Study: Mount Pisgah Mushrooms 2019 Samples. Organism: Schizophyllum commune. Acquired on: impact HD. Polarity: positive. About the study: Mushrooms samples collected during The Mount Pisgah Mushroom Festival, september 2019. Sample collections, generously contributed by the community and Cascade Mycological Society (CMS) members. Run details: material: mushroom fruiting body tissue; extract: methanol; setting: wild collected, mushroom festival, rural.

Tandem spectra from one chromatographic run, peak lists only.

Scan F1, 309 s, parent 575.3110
	161.0739   2%
	216.1222   2%
	300.1621   9%
	318.1740   8%
	336.1861   100%
	337.1911   27%
	338.1941   3%
	495.2630   13%
	496.2637   3%
	507.2604   5%
	525.2714   68%
	526.2743   34%
	527.2806   4%
	543.2818   19%
	544.2825   6%

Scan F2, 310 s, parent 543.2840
	184.0527   6%
	217.1134   3%
	232.0941   3%
	300.1613   8%
	311.2787   4%
	318.1782   11%
	333.9275   3%
	336.1859   100%
	337.1901   24%
	418.2603   5%
	448.2346   4%
	461.2719   11%
	473.2697   6%
	491.2889   64%
	492.2883   26%
	493.2984   6%
	509.2997   25%
	510.3052   7%
	541.2624   3%

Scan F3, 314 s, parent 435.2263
	95.0579   32%
	98.9569   21%
	105.0436   17%
	111.0914   15%
	130.0426   35%
	132.0579   35%
	133.0622   13%
	138.0697   20%
	144.0578   84%
	154.9903   26%
	158.0367   12%
	158.0617   21%
	160.0535   22%
	202.0687   32%
	214.1039   23%
	216.1213   25%
	228.1201   33%
	232.1149   12%
	242.1020   49%
	244.1176   59%
	245.1221   20%
	258.1327   17%
	272.1155   33%
	273.1246   13%
	274.1299   46%
	275.1355   20%
	284.1159   32%
	313.2639   55%
	329.2026   15%
	337.2646   46%
	338.2616   14%
	375.1996   100%
	376.2045   46%
	403.1974   76%
	405.2029   14%
	433.2276   33%

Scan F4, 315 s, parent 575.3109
	178.0727   3%
	196.0896   2%
	198.1063   3%
	199.0938   5%
	200.0853   2%
	216.1204   3%
	234.1093   3%
	237.1523   3%
	245.1271   3%
	287.1583   3%
	300.1622   11%
	301.1647   2%
	318.1761   11%
	319.1827   3%
	336.1875   100%
	337.1886   32%
	338.1939   4%
	495.2561   15%
	496.2644   6%
	507.2663   5%
	525.2702   69%
	526.2716   31%
	527.2809   4%
	543.2852   14%
	544.2853   6%
	572.0452   3%

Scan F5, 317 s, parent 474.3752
	144.0795   3%
	218.1245   2%
	236.1342   100%
	237.1373   14%
	456.3642   14%
	457.3658   4%
	474.3745   63%

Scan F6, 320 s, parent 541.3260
	120.0565   2%
	144.0777   3%
	173.0786   2%
	174.0733   2%
	184.0558   2%
	189.1058   2%
	198.1101   2%
	199.0902   2%
	216.1283   3%
	233.1287   2%
	276.1256   3%
	288.1580   3%
	300.1630   13%
	301.1674   3%
	306.1726   2%
	318.1734   10%
	319.1788   4%
	336.1868   100%
	337.1902   22%
	338.1960   4%
	461.2756   16%
	462.2808   6%
	473.2780   5%
	491.2867   75%
	492.2911   24%
	493.2940   6%
	509.2974   18%
	510.2995   9%

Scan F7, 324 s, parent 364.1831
	91.0254   13%
	95.0195   3%
	105.0423   17%
	119.0598   3%
	120.0568   8%
	145.0433   6%
	145.0774   4%
	147.0532   5%
	154.0638   5%
	157.0812   3%
	159.0955   17%
	169.0835   6%
	171.0986   7%
	172.0683   3%
	173.0805   5%
	176.0930   4%
	186.1131   7%
	187.0932   6%
	188.1249   5%
	214.1056   6%
	217.1082   5%
	222.0795   4%
	231.1106   4%
	250.1119   8%
	262.1093   5%
	304.1582   100%
	305.1631   15%
	306.1747   27%
	307.1740   8%
	332.1530   7%
	333.1519   4%
	334.1699   37%
	335.1743   9%
	336.1870   20%
	337.1920   9%
	364.1794   11%

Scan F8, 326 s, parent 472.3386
	105.0436   17%
	109.0760   3%
	165.0653   3%
	228.9645   3%
	258.1675   12%
	259.1748   5%
	326.2007   8%
	337.1920   4%
	344.2122   100%
	345.2181   21%
	346.2186   6%
	469.2865   4%
	469.3255   5%

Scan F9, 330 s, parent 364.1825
	91.0282   3%
	95.0215   10%
	103.0253   5%
	105.0430   71%
	106.0455   7%
	120.0600   2%
	130.0435   2%
	132.0586   3%
	150.0700   9%
	151.0746   3%
	159.0918   4%
	173.0788   4%
	187.0935   2%
	199.0937   4%
	204.1205   5%
	216.1228   5%
	226.1071   4%
	227.1136   3%
	231.1087   8%
	232.1238   4%
	234.1107   3%
	242.1385   16%
	244.1171   2%
	245.1295   3%
	273.1256   2%
	306.1751   7%
	307.1791   4%
	308.1923   6%
	318.1725   12%
	334.1744   2%
	336.1853   100%
	337.1894   18%
	338.1920   3%
	364.1816   3%

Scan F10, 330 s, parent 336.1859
	79.0254   4%
	91.0281   7%
	95.0220   6%
	103.0277   7%
	105.0438   100%
	106.0439   6%
	120.0527   4%
	145.0746   4%
	150.0686   7%
	159.0908   4%
	160.0532   6%
	160.0885   5%
	167.0680   5%
	174.1103   4%
	187.0919   10%
	189.1021   4%
	200.0904   6%
	212.0903   7%
	216.0858   12%
	216.1199   5%
	226.1044   8%
	231.1091   9%
	232.1129   6%
	234.1230   4%
	242.1348   6%
	244.1150   5%
	250.1082   4%
	306.1717   8%
	308.1919   8%
	318.1773   6%
	336.1843   89%

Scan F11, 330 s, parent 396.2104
	95.0213   3%
	105.0442   22%
	150.0701   4%
	216.1204   2%
	231.1100   4%
	242.1387   8%
	244.1208   2%
	245.1240   3%
	306.1733   5%
	308.1892   2%
	318.1743   5%
	319.1814   2%
	336.1865   100%
	337.1906   22%
	338.1910   4%
	364.1848   6%

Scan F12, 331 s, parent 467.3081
	464.3025   2%
	464.3401   5%
	465.2415   2%
	465.2949   6%
	467.3085   100%

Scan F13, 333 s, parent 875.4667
	133.9971   4%
	175.0178   2%
	184.0500   3%
	437.1857   3%
	875.4692   100%

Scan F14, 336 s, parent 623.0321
	289.9315   6%
	331.9449   12%
	333.9388   4%
	349.9554   4%
	351.9517   9%
	353.9451   6%
	393.9631   21%
	413.9700   14%
	415.9646   13%
	455.9835   17%
	457.9831   7%
	475.9892   22%
	477.9859   37%
	478.9815   4%
	540.0041   94%
	541.0038   9%
	558.0145   32%
	623.0308   100%

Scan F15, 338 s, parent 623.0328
	269.9215   4%
	289.9323   7%
	331.9452   8%
	333.9377   4%
	351.9513   8%
	353.9456   5%
	373.9518   5%
	393.9639   19%
	395.9561   5%
	413.9724   15%
	415.9657   12%
	455.9828   17%
	457.9813   7%
	475.9879   19%
	477.9844   39%
	478.9861   5%
	540.0036   98%
	541.0082   10%
	558.0143   29%
	623.0328   100%

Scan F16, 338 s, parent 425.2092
	107.0592   3%
	169.0791   2%
	173.0791   2%
	197.1215   3%
	199.0938   2%
	207.0457   7%
	252.8095   3%
	281.1241   16%
	309.1165   6%
	327.1232   3%
	337.1942   2%
	355.2044   3%
	365.1853   47%
	366.1877   8%
	367.1823   3%
	369.1447   4%
	425.2083   100%

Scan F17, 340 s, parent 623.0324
	125.9679   4%
	269.9246   4%
	289.9315   10%
	290.9159   6%
	331.9452   12%
	351.9523   6%
	373.9539   4%
	393.9633   23%
	394.9680   4%
	395.9608   4%
	413.9716   15%
	415.9656   15%
	455.9828   17%
	475.9904   22%
	477.9851   35%
	540.0041   95%
	541.0063   8%
	558.0145   30%
	559.0203   5%
	623.0322   100%

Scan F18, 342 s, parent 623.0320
	289.9301   6%
	331.9427   8%
	333.9377   4%
	351.9525   8%
	353.9462   4%
	393.9629   18%
	395.9570   4%
	413.9708   10%
	415.9662   9%
	455.9815   16%
	457.9793   6%
	475.9902   18%
	477.9860   30%
	540.0036   83%
	541.0073   11%
	558.0140   33%
	623.0309   100%

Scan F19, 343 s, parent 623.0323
	125.9680   5%
	289.9329   6%
	290.9160   5%
	331.9423   9%
	351.9536   10%
	373.9570   4%
	393.9640   17%
	413.9702   10%
	415.9654   11%
	455.9821   20%
	457.9803   6%
	475.9903   21%
	477.9854   35%
	478.9831   4%
	540.0034   81%
	541.0104   7%
	558.0146   26%
	623.0318   100%

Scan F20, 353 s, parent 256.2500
	88.0474   23%
	102.0627   6%
	107.0584   7%
	140.0981   5%
	173.0623   5%
	212.2218   14%
	256.2496   100%

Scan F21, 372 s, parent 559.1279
	184.9632   5%
	557.3852   4%
	559.1272   100%

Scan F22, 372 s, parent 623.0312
	289.9316   7%
	291.9278   4%
	331.9459   10%
	351.9513   8%
	393.9636   23%
	413.9721   13%
	415.9669   13%
	455.9828   20%
	457.9770   5%
	475.9912   19%
	477.9863   37%
	478.9857   4%
	540.0052   98%
	541.0063   10%
	558.0159   29%
	559.0169   4%
	623.0319   100%

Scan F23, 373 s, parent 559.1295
	139.0510   2%
	224.0477   1%
	225.0459   2%
	299.0538   2%
	356.0598   2%
	357.0486   2%
	358.0633   2%
	559.1292   100%

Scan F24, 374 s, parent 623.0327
	289.9319   7%
	311.9373   4%
	331.9431   11%
	349.9557   4%
	351.9499   9%
	353.9456   4%
	373.9554   5%
	393.9626   22%
	413.9709   14%
	415.9676   13%
	455.9826   18%
	457.9776   8%
	475.9895   20%
	477.9847   34%
	478.9851   4%
	540.0040   100%
	541.0060   10%
	558.0161   34%
	623.0315   98%

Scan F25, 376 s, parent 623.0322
	269.9226   5%
	289.9321   7%
	331.9443   12%
	333.9390   5%
	351.9501   7%
	373.9557   4%
	393.9633   23%
	413.9702   13%
	415.9673   13%
	455.9830   20%
	457.9810   7%
	475.9899   25%
	477.9850   34%
	540.0040   95%
	541.0070   10%
	558.0156   31%
	623.0318   100%

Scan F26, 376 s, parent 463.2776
	67.0237   3%
	289.1826   3%
	355.2147   23%
	356.2269   8%
	405.2153   3%
	463.2775   100%

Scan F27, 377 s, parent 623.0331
	287.9393   4%
	289.9319   6%
	291.9252   4%
	331.9436   11%
	351.9526   9%
	393.9641   18%
	413.9707   13%
	415.9655   10%
	455.9832   18%
	457.9804   6%
	475.9885   18%
	477.9873   35%
	540.0040   90%
	541.0032   10%
	558.0154   32%
	623.0309   100%

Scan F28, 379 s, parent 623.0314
	269.9240   4%
	289.9300   5%
	331.9437   11%
	351.9522   9%
	353.9485   4%
	393.9631   16%
	413.9704   12%
	415.9664   14%
	455.9843   19%
	457.9788   5%
	475.9893   21%
	477.9862   31%
	478.9836   5%
	540.0038   86%
	541.0056   13%
	558.0161   27%
	623.0317   100%

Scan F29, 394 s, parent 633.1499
	121.0763   2%
	123.0167   2%
	135.0960   3%
	184.8741   2%
	209.0611   2%
	226.0540   2%
	279.1452   2%
	315.1833   2%
	355.0641   3%
	356.0616   3%
	357.0648   3%
	389.2295   2%
	530.3362   2%
	631.4446   3%
	633.1508   100%

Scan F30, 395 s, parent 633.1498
	176.0478   1%
	184.8685   2%
	231.0509   1%
	283.0359   2%
	286.9986   1%
	298.0726   1%
	300.0509   1%
	301.0384   1%
	357.0600   3%
	631.3369   1%
	631.4147   2%
	631.4553   1%
	633.1520   100%

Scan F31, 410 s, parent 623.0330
	269.9247   5%
	289.9305   7%
	331.9438   9%
	351.9525   7%
	393.9618   20%
	413.9737   13%
	415.9670   13%
	455.9841   18%
	457.9779   5%
	475.9893   20%
	477.9841   32%
	478.9816   5%
	540.0045   93%
	541.0072   11%
	558.0143   27%
	559.0190   4%
	623.0336   100%

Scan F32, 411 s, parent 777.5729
	153.0282   3%
	184.0526   8%
	223.0447   4%
	437.1704   4%
	506.6917   4%
	575.5082   3%
	774.5012   4%
	775.5508   5%
	777.5724   100%

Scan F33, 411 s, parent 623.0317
	269.9217   6%
	287.9362   4%
	289.9312   6%
	331.9457   10%
	333.9395   4%
	351.9491   8%
	352.9320   4%
	373.9565   5%
	393.9633   20%
	413.9721   12%
	415.9658   15%
	455.9815   14%
	457.9795   5%
	475.9903   18%
	477.9867   34%
	478.9818   5%
	540.0037   94%
	541.0055   9%
	558.0164   30%
	623.0312   100%

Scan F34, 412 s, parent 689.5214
	190.8818   2%
	237.0957   2%
	303.2279   1%
	341.1998   1%
	551.3744   1%
	573.4833   1%
	633.4262   1%
	686.4445   3%
	687.5187   2%
	689.5181   100%

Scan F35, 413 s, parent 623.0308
	289.9315   6%
	331.9441   7%
	351.9515   9%
	393.9654   17%
	395.9595   5%
	413.9697   13%
	415.9683   12%
	455.9835   16%
	457.9781   5%
	475.9874   17%
	477.9867   35%
	478.9882   5%
	540.0038   90%
	541.0060   11%
	558.0154   30%
	623.0300   100%

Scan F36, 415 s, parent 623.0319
	125.9677   4%
	274.9182   5%
	289.9292   5%
	331.9455   10%
	333.9410   5%
	349.9546   4%
	351.9520   8%
	373.9567   6%
	393.9639   24%
	395.9607   5%
	413.9702   18%
	415.9671   17%
	455.9832   22%
	457.9770   8%
	475.9893   25%
	477.9868   37%
	478.9907   6%
	540.0038   89%
	541.0069   13%
	558.0162   36%
	623.0323   100%

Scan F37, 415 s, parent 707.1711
	86.0673   1%
	115.0171   1%
	284.7992   1%
	355.0630   1%
	357.0655   1%
	495.2681   1%
	496.2892   1%
	705.5110   3%
	707.1700   100%

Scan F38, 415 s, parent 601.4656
	123.0906   3%
	184.8701   6%
	184.9586   5%
	219.0908   3%
	221.1391   3%
	223.1213   3%
	242.8341   5%
	282.2726   3%
	284.8047   3%
	319.2255   5%
	599.4703   6%
	601.4628   100%

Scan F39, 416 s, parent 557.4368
	83.0518   2%
	105.0420   2%
	162.8837   3%
	167.0908   2%
	176.0463   2%
	184.8693   3%
	205.0275   2%
	557.4382   100%

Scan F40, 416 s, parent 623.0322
	289.9334   6%
	290.9166   4%
	291.9273   4%
	331.9446   11%
	351.9509   5%
	353.9437   5%
	373.9559   4%
	393.9643   21%
	395.9587   5%
	413.9706   11%
	415.9666   10%
	455.9821   17%
	457.9795   6%
	475.9887   22%
	477.9853   34%
	478.9857   5%
	540.0043   89%
	541.0058   9%
	558.0146   30%
	559.0178   5%
	623.0311   100%
